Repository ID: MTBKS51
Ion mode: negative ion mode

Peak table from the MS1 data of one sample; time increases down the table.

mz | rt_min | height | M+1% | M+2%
334.776 | 18.62 | 5.5e0 | - | -
147.892 | 18.63 | 4.6e0 | - | -
117.933 | 18.64 | 6.1e0 | - | -
510.766 | 18.64 | 4.1e0 | - | -
677.631 | 18.64 | 4.1e0 | - | -
654.658 | 18.64 | 4.1e0 | - | -
190.928 | 18.65 | 2.7e1 | - | -
570.713 | 18.65 | 9.1e0 | - | -
319.792 | 18.65 | 6.1e0 | - | -
682.626 | 18.65 | 2.0e0 | - | -
228.869 | 18.65 | 2.0e0 | - | -
161.888 | 18.66 | 6.1e0 | - | -
235.931 | 18.66 | 5.1e0 | - | -
294.817 | 18.66 | 4.1e0 | - | -
215.873 | 18.67 | 2.0e0 | - | -
162.983 | 18.69 | 1.1e1 | - | -
156.887 | 18.69 | 9.6e0 | - | -
132.865 | 18.69 | 4.1e0 | - | -
217.861 | 18.71 | 2.1e1 | - | -
152.893 | 18.71 | 9.1e0 | - | -
183.016 | 18.71 | 2.1e1 | - | -
234.897 | 18.71 | 4.1e0 | - | -
278.853 | 18.71 | 3.0e0 | - | -
430.794 | 18.72 | 3.0e0 | - | -
173.869 | 18.73 | 3.1e1 | - | -
416.792 | 18.73 | 4.1e0 | - | -
146.942 | 18.74 | 2.2e1 | - | -
148.903 | 18.74 | 4.1e0 | - | -
162.925 | 18.75 | 4.1e0 | - | -
101.938 | 18.76 | 8.0e0 | - | -
136.909 | 18.76 | 7.1e0 | - | -
114.945 | 18.76 | 5.1e0 | - | -
540.726 | 18.76 | 2.0e0 | - | -
190.925 | 18.76 | 3.0e1 | - | -
145.927 | 18.76 | 1.3e1 | - | -
262.853 | 18.78 | 1.4e1 | - | -
129.882 | 18.78 | 7.1e0 | - | -
105.933 | 18.78 | 5.1e0 | - | -
574.703 | 18.78 | 3.0e0 | - | -
115.922 | 18.80 | 4.8e0 | - | -
172.880 | 18.80 | 4.1e0 | - | -
146.937 | 18.81 | 2.5e1 | - | -
145.933 | 18.81 | 1.0e1 | - | -
206.910 | 18.81 | 3.5e0 | - | -
641.637 | 18.81 | 2.0e0 | - | -
118.987 | 18.82 | 1.1e1 | - | -
132.865 | 18.82 | 6.0e0 | - | -
148.889 | 18.82 | 2.0e0 | - | -
307.853 | 18.82 | 1.1e1 | - | -
125.870 | 18.82 | 5.1e0 | - | -
152.897 | 18.84 | 1.3e1 | - | -
231.821 | 18.84 | 4.1e0 | - | -
512.696 | 18.84 | 2.0e0 | - | -
180.973 | 18.85 | 2.0e0 | - | -
190.929 | 18.86 | 2.1e1 | - | -
130.889 | 18.86 | 3.0e0 | - | -
174.867 | 18.87 | 6.1e0 | - | -
100.930 | 18.87 | 3.5e0 | - | -
138.899 | 18.87 | 3.0e0 | - | -
116.925 | 18.87 | 1.6e1 | - | -
132.872 | 18.87 | 4.1e0 | - | -
129.884 | 18.88 | 5.1e0 | - | -
294.821 | 18.88 | 3.0e0 | - | -
118.940 | 18.88 | 2.7e0 | - | -
539.731 | 18.88 | 2.0e0 | - | -
206.972 | 18.89 | 2.2e1 | - | -
218.863 | 18.89 | 1.3e1 | - | -
210.945 | 18.89 | 7.1e0 | - | -
130.881 | 18.89 | 3.0e0 | - | -
234.916 | 18.90 | 5.1e0 | - | -
136.905 | 18.90 | 5.1e0 | - | -
352.856 | 18.91 | 7.1e0 | - | -
145.928 | 18.93 | 1.1e1 | - | -
158.890 | 18.93 | 6.5e0 | - | -
136.864 | 18.93 | 4.1e0 | - | -
101.937 | 18.93 | 3.0e0 | - | -
311.817 | 18.93 | 2.0e0 | - | -
146.940 | 18.93 | 2.6e1 | - | -
165.903 | 18.93 | 6.5e0 | - | -
178.845 | 18.93 | 6.1e0 | - | -
112.983 | 18.93 | 3.0e0 | - | -
539.731 | 18.93 | 2.0e0 | - | -
150.910 | 18.94 | 6.1e0 | - | -
118.991 | 18.96 | 8.9e0 | - | -
395.759 | 18.96 | 2.4e0 | - | -
251.910 | 18.96 | 2.0e0 | - | -
100.934 | 18.97 | 4.1e0 | - | -
128.931 | 18.97 | 3.0e0 | - | -
116.925 | 18.98 | 1.2e1 | - | -
311.817 | 18.98 | 2.0e0 | - | -
116.929 | 18.99 | 1.5e1 | - | -
162.893 | 18.99 | 1.2e1 | - | -
100.934 | 19.00 | 4.1e0 | - | -
156.890 | 19.01 | 9.2e0 | - | -
484.705 | 19.01 | 3.0e0 | - | -
233.913 | 19.01 | 3.0e0 | - | -
146.936 | 19.02 | 2.4e1 | - | -
162.981 | 19.02 | 1.7e1 | - | -
134.990 | 19.02 | 1.2e1 | - | -
180.894 | 19.02 | 1.0e1 | - | -
117.934 | 19.02 | 4.1e0 | - | -
178.975 | 19.03 | 1.2e1 | - | -
115.919 | 19.03 | 6.9e0 | - | -
135.899 | 19.03 | 3.0e0 | - | -
144.942 | 19.04 | 5.1e0 | - | -
183.009 | 19.05 | 2.0e1 | - | -
105.939 | 19.05 | 4.1e0 | - | -
125.870 | 19.06 | 3.0e0 | - | -
262.849 | 19.07 | 1.3e1 | - | -
164.890 | 19.07 | 5.1e0 | - | -
190.869 | 19.07 | 5.1e0 | - | -
144.899 | 19.07 | 4.1e0 | - | -
134.984 | 19.08 | 1.3e1 | - | -
218.868 | 19.09 | 9.8e0 | - | -
206.969 | 19.11 | 2.6e1 | - | -
160.892 | 19.11 | 1.0e1 | - | -
308.862 | 19.11 | 5.1e0 | - | -
105.935 | 19.11 | 4.1e0 | - | -
128.922 | 19.11 | 3.0e0 | - | -
100.939 | 19.12 | 5.1e0 | - | -
104.924 | 19.12 | 4.1e0 | - | -
118.988 | 19.13 | 9.1e0 | - | -
134.869 | 19.13 | 7.1e0 | - | -
581.672 | 19.13 | 2.0e0 | - | -
210.945 | 19.14 | 5.3e0 | - | -
128.922 | 19.14 | 3.0e0 | - | -
262.851 | 19.14 | 1.0e1 | - | -
164.891 | 19.14 | 8.1e0 | - | -
146.936 | 19.16 | 2.3e1 | - | -
182.962 | 19.17 | 3.0e0 | - | -
100.934 | 19.19 | 3.0e0 | - | -
182.962 | 19.19 | 3.0e0 | - | -
101.940 | 19.20 | 8.1e0 | - | -
174.879 | 19.20 | 1.1e1 | - | -
178.977 | 19.21 | 1.3e1 | - | -
161.892 | 19.21 | 5.7e0 | - | -
173.871 | 19.22 | 1.4e1 | - | -
616.645 | 19.22 | 2.0e0 | - | -
159.889 | 19.23 | 9.1e0 | - | -
134.866 | 19.23 | 5.1e0 | - | -
150.910 | 19.25 | 6.1e0 | - | -
116.929 | 19.25 | 1.8e1 | - | -
173.867 | 19.25 | 1.4e1 | - | -
162.896 | 19.25 | 1.3e1 | - | -
103.921 | 19.26 | 1.5e1 | - | -
183.010 | 19.26 | 1.4e1 | - | -
260.857 | 19.26 | 4.1e0 | - | -
144.895 | 19.26 | 4.1e0 | - | -
102.948 | 19.27 | 3.1e1 | - | -
440.844 | 19.28 | 3.0e0 | - | -
136.912 | 19.29 | 5.5e0 | - | -
453.785 | 19.30 | 7.1e0 | - | -
148.895 | 19.30 | 5.1e0 | - | -
207.919 | 19.30 | 3.0e0 | - | -
116.927 | 19.31 | 1.3e1 | - | -
174.878 | 19.31 | 1.0e1 | - | -
129.882 | 19.31 | 7.1e0 | - | -
197.897 | 19.31 | 4.1e0 | - | -
251.829 | 19.31 | 3.0e0 | - | -
164.887 | 19.34 | 5.1e0 | - | -
175.865 | 19.34 | 3.0e0 | - | -
117.946 | 19.34 | 2.0e0 | - | -
162.983 | 19.35 | 1.7e1 | - | -
305.860 | 19.36 | 3.0e0 | - | -
262.857 | 19.37 | 1.3e1 | - | -
152.893 | 19.38 | 1.0e1 | - | -
176.847 | 19.38 | 4.1e0 | - | -
145.931 | 19.39 | 1.3e1 | - | -
174.959 | 19.39 | 2.0e0 | - | -
102.949 | 19.41 | 3.1e1 | - | -
118.991 | 19.41 | 1.0e1 | - | -
164.893 | 19.41 | 5.1e0 | - | -
100.930 | 19.41 | 3.8e0 | - | -
160.886 | 19.42 | 8.1e0 | - | -
611.142 | 19.42 | 5.1e0 | - | -
263.865 | 19.42 | 1.1e1 | - | -
307.847 | 19.43 | 1.1e1 | - | -
144.895 | 19.43 | 5.1e0 | - | -
134.872 | 19.44 | 5.3e0 | - | -
217.859 | 19.45 | 1.3e1 | - | -
